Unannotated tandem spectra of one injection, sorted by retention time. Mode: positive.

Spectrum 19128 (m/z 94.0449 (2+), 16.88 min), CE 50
> [59.521]=12
> [59.778]=11
> [62.024]=61
> [62.434]=9
> [71.029]=100
> [71.530]=9
> [73.532]=25
> [82.537]=22
> [126.254]=9
> [129.877]=9
> [173.903]=9

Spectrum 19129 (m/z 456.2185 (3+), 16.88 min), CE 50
> [143.118]=8
> [224.585]=7
> [228.424]=100
> [310.145]=7
> [363.548]=7
> [452.018]=7

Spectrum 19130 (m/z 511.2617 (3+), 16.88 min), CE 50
> [154.690]=72
> [161.127]=73
> [228.379]=53
> [228.428]=100
> [228.453]=66
> [415.812]=68
> [1068.425]=62

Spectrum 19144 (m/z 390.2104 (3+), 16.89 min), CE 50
> [129.103]=15
> [164.891]=16
> [164.909]=15
> [201.265]=15
> [228.418]=100
> [285.993]=16
> [385.133]=14
> [477.769]=20
> [592.388]=16

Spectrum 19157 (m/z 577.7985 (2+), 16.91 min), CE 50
> [121.583]=37
> [228.419]=100
> [242.512]=33
> [456.178]=36
> [609.716]=40
> [780.097]=40
> [1109.079]=37

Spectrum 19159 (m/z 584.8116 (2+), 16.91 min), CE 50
> [129.102]=39
> [138.572]=20
> [187.109]=24
> [228.419]=100
> [244.802]=21
> [246.428]=25
> [384.211]=20
> [584.814]=91
> [795.402]=23
> [974.418]=25

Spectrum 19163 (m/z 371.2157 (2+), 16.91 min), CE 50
> [84.081]=62
> [110.072]=55
> [129.102]=33
> [134.253]=18
> [148.191]=21
> [175.877]=17
> [196.090]=20
> [228.399]=56
> [228.431]=100
> [283.003]=18
> [302.818]=21

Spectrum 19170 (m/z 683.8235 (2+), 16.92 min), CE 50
> [143.082]=41
> [143.117]=49
> [164.140]=24
> [171.078]=29
> [228.423]=100
> [485.750]=51
> [1221.799]=25

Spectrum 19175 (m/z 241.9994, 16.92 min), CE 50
> [84.081]=96
> [85.039]=73
> [86.097]=55
> [141.103]=56
> [197.165]=36
> [225.160]=100

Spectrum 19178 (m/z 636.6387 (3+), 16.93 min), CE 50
> [198.950]=12
> [228.411]=100
> [299.164]=13
> [503.453]=14
> [767.896]=18
> [882.495]=15
> [948.738]=13
> [1046.858]=15
> [1896.593]=16

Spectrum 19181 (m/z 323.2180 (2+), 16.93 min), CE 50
> [84.081]=100
> [90.434]=15
> [129.102]=22
> [147.113]=19
> [170.511]=16
> [316.888]=16
> [490.346]=16

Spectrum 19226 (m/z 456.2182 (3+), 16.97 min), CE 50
> [143.119]=33
> [228.411]=100
> [237.781]=26
> [423.248]=27
> [573.294]=29
> [634.486]=27
> [1015.758]=28

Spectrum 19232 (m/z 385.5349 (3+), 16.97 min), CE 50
> [153.232]=6
> [226.332]=7
> [228.417]=100
> [495.178]=6
> [502.209]=7
> [1048.575]=6
> [1067.726]=8

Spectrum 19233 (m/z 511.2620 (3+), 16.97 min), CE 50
> [228.392]=23
> [228.419]=100
> [228.465]=21
> [295.550]=20
> [457.047]=21

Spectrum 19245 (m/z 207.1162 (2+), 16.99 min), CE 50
> [70.065]=45
> [74.060]=39
> [84.081]=24
> [95.061]=19
> [110.071]=100
> [134.350]=18
> [148.780]=18
> [156.077]=32
> [200.257]=18
> [205.091]=18
> [228.397]=30
> [228.428]=92
> [273.409]=22
> [314.866]=19

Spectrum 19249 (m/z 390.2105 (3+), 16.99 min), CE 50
> [128.719]=23
> [225.379]=23
> [228.411]=100
> [274.738]=22
> [662.898]=22

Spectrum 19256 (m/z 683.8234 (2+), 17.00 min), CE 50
> [143.081]=22
> [143.118]=32
> [155.531]=15
> [228.410]=100
> [485.748]=25
> [967.899]=14
> [1176.062]=15

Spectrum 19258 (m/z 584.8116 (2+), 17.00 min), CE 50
> [129.102]=25
> [134.885]=15
> [228.396]=34
> [228.427]=100
> [231.222]=14
> [584.812]=38
> [1100.709]=15

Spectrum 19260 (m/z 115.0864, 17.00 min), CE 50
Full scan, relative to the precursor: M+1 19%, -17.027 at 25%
> [70.065]=100
> [73.371]=3
> [86.349]=3
> [115.087]=12

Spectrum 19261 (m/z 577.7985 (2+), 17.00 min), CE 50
> [129.103]=25
> [157.825]=19
> [228.417]=100
> [333.978]=22
> [758.958]=21
> [1040.192]=21

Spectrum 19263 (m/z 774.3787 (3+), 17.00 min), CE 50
> [195.845]=22
> [202.508]=23
> [228.410]=100
> [629.763]=25
> [753.046]=34
> [897.010]=26
> [1004.238]=26

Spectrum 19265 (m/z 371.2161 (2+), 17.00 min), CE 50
> [84.081]=83
> [84.579]=17
> [91.691]=17
> [96.328]=17
> [110.072]=44
> [129.102]=27
> [169.314]=20
> [175.121]=17
> [228.425]=100
> [504.884]=17

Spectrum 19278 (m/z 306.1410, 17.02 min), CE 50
> [123.040]=7
> [132.053]=7
> [150.051]=9
> [151.085]=7
> [152.067]=54
> [169.095]=19
> [178.059]=100
> [180.061]=31
> [235.140]=10
> [262.153]=8
> [280.161]=53

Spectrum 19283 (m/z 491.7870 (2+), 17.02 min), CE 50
> [110.071]=12
> [130.341]=8
> [187.743]=7
> [228.396]=27
> [228.428]=100
> [241.121]=7
> [245.901]=7
> [367.000]=8
> [877.581]=8

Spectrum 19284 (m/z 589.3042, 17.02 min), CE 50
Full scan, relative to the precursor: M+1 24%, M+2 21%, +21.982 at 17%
> [70.065]=14
> [93.893]=7
> [113.842]=7
> [152.067]=47
> [169.081]=9
> [180.062]=26
> [219.894]=7
> [233.124]=11
> [235.142]=14
> [251.138]=8
> [261.115]=7
> [262.151]=36
> [263.138]=9
> [280.162]=100
> [306.142]=33

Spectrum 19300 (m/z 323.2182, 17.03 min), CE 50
> [84.081]=90
> [98.070]=20
> [125.190]=13
> [228.411]=100

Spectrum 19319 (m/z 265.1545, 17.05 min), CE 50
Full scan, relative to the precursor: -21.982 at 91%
> [70.065]=14
> [72.081]=52
> [120.081]=100
> [191.968]=16

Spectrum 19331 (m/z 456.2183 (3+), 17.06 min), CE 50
> [228.417]=100
> [236.125]=25
> [364.550]=21

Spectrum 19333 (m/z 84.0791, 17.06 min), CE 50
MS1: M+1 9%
> [56.049]=23
> [65.816]=2
> [76.375]=1
> [84.081]=100

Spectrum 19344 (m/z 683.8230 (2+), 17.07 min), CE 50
> [143.118]=8
> [228.409]=100
> [228.440]=13
> [337.367]=6
> [341.118]=7
> [373.383]=7
> [399.764]=8
> [463.649]=6
> [485.749]=7
> [517.740]=8
> [529.372]=7
> [573.292]=8
> [1281.033]=7

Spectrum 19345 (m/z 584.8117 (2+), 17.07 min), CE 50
> [124.832]=17
> [129.102]=19
> [192.898]=17
> [228.408]=100
> [261.129]=18
> [429.418]=17
> [476.833]=19
> [554.540]=18
> [584.819]=31
> [1023.731]=18

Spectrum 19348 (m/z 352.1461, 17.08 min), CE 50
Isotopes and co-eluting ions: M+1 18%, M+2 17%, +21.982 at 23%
> [59.209]=20
> [70.065]=51
> [74.436]=22
> [83.403]=23
> [91.867]=20
> [152.068]=22
> [228.417]=100
> [236.714]=23

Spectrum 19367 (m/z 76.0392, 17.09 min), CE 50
> [59.068]=100
> [76.039]=98

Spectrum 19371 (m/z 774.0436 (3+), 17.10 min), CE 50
> [228.405]=100
> [402.445]=33
> [444.760]=30
> [448.989]=34
> [466.094]=35
> [641.533]=36
> [2321.725]=46

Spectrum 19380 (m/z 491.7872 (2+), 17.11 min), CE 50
> [110.071]=30
> [148.083]=11
> [176.118]=18
> [183.043]=12
> [197.129]=30
> [228.395]=21
> [228.426]=100
> [355.223]=17
> [369.220]=17
> [370.856]=12
> [411.764]=18
> [496.385]=14

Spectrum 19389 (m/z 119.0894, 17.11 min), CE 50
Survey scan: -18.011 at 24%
> [45.528]=33
> [61.443]=36
> [62.067]=30
> [65.816]=32
> [73.084]=100
> [88.453]=31
> [97.079]=32
> [101.529]=31

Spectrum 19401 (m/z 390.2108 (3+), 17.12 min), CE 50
> [154.048]=11
> [175.004]=9
> [197.870]=9
> [228.405]=100
> [228.437]=49
> [230.170]=11

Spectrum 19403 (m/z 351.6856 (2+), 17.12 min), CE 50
> [80.305]=33
> [99.887]=34
> [183.147]=36
> [228.424]=100
> [265.957]=32
> [385.973]=39
> [609.487]=33

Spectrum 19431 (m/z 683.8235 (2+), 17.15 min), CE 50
> [209.258]=7
> [228.406]=100
> [228.438]=37
> [265.529]=8
> [485.746]=9
> [517.747]=11
> [535.930]=8
> [1168.119]=10

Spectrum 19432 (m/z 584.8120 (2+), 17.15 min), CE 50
> [129.103]=32
> [129.690]=23
> [187.108]=34
> [228.404]=100
> [228.435]=51
> [269.380]=26
> [277.945]=23
> [832.702]=25
> [1115.948]=27

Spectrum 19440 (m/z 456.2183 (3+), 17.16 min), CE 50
> [156.529]=20
> [228.418]=100
> [229.234]=21
> [469.952]=24
> [612.583]=23
> [775.662]=25

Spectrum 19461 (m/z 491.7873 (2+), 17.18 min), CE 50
> [110.072]=53
> [133.828]=12
> [160.925]=11
> [176.118]=23
> [186.053]=13
> [209.188]=12
> [228.395]=24
> [228.427]=100
> [314.712]=12
> [355.221]=17
> [369.220]=21
> [377.738]=13
> [411.767]=19
> [737.434]=21

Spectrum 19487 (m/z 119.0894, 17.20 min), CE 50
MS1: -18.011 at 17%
> [51.907]=26
> [66.548]=30
> [68.793]=27
> [71.464]=33
> [72.080]=33
> [72.690]=28
> [72.852]=26
> [73.084]=100
> [81.697]=31

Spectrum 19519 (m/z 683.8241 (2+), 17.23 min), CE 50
> [143.118]=48
> [166.659]=45
> [177.677]=48
> [228.406]=100
> [228.435]=78
> [240.256]=42
> [257.689]=48
> [264.349]=44
> [909.256]=49

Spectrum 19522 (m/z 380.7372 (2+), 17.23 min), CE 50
> [84.081]=100
> [106.767]=14
> [106.873]=15
> [114.500]=14
> [129.102]=19
> [133.844]=14
> [138.546]=18
> [166.133]=15
> [168.950]=14
> [183.786]=14
> [228.403]=92
> [228.436]=68
> [241.129]=17
> [348.024]=17

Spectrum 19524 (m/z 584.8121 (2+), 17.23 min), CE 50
> [129.103]=25
> [228.402]=100
> [228.434]=95
> [789.039]=24

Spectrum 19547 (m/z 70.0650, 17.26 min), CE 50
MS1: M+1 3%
> [43.054]=1
> [70.065]=100

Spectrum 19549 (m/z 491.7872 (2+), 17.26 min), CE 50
> [110.071]=49
> [228.425]=100
> [315.916]=11
> [355.226]=11
> [369.591]=10
> [411.768]=25
> [425.759]=13
> [430.551]=12
> [649.939]=12
> [782.188]=14

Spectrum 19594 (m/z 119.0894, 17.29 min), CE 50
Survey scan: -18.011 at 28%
> [44.786]=30
> [73.084]=100
> [82.938]=32

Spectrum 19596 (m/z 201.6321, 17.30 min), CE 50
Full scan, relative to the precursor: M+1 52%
> [52.506]=10
> [60.056]=21
> [64.835]=9
> [70.065]=100
> [101.408]=10
> [163.594]=11

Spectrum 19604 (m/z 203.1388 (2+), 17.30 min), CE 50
> [70.065]=16
> [72.628]=16
> [84.081]=60
> [86.096]=66
> [95.318]=18
> [112.113]=21
> [132.102]=21
> [135.567]=16
> [228.423]=100

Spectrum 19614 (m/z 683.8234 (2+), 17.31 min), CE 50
> [152.296]=36
> [204.672]=33
> [206.850]=39
> [228.326]=35
> [228.384]=60
> [228.407]=100
> [228.462]=54
> [233.259]=38
> [517.747]=45

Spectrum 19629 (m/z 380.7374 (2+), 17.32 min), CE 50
> [84.081]=100
> [106.584]=24
> [129.102]=52
> [137.788]=22
> [228.403]=58
> [228.433]=44
> [296.655]=23
> [413.318]=22

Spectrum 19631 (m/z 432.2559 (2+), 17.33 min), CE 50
> [122.791]=23
> [159.903]=24
> [165.151]=28
> [181.955]=25
> [228.414]=100
> [241.132]=31
> [304.162]=63
> [345.885]=29
> [432.258]=70

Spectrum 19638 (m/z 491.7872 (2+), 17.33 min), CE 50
> [110.072]=70
> [228.401]=100
> [228.428]=93
> [355.221]=82

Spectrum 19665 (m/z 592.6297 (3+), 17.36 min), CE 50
> [228.422]=100
> [1234.771]=19
> [1374.528]=16

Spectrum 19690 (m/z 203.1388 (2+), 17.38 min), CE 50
> [70.065]=26
> [84.081]=100
> [86.097]=70
> [88.482]=17
> [92.573]=14
> [112.112]=20
> [132.102]=21
> [196.046]=15
> [228.413]=93
> [236.417]=13
> [275.741]=13

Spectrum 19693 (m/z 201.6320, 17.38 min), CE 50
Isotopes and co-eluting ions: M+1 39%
> [60.055]=28
> [70.065]=100
> [82.108]=17
> [125.111]=19

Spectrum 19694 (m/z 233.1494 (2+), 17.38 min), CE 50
> [56.049]=11
> [74.060]=46
> [86.096]=37
> [95.046]=8
> [132.392]=7
> [204.385]=9
> [228.417]=100
> [239.539]=8

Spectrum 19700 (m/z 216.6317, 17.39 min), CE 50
> [70.065]=100
> [71.068]=45
> [72.081]=93
> [84.081]=45

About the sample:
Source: Escherichia coli
Acquired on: Thermo Orbitrap Exploris 240
Time: 0 h
Dose: 4x MIC
Strain: clinical isolate
Material: culture supernatant
Title: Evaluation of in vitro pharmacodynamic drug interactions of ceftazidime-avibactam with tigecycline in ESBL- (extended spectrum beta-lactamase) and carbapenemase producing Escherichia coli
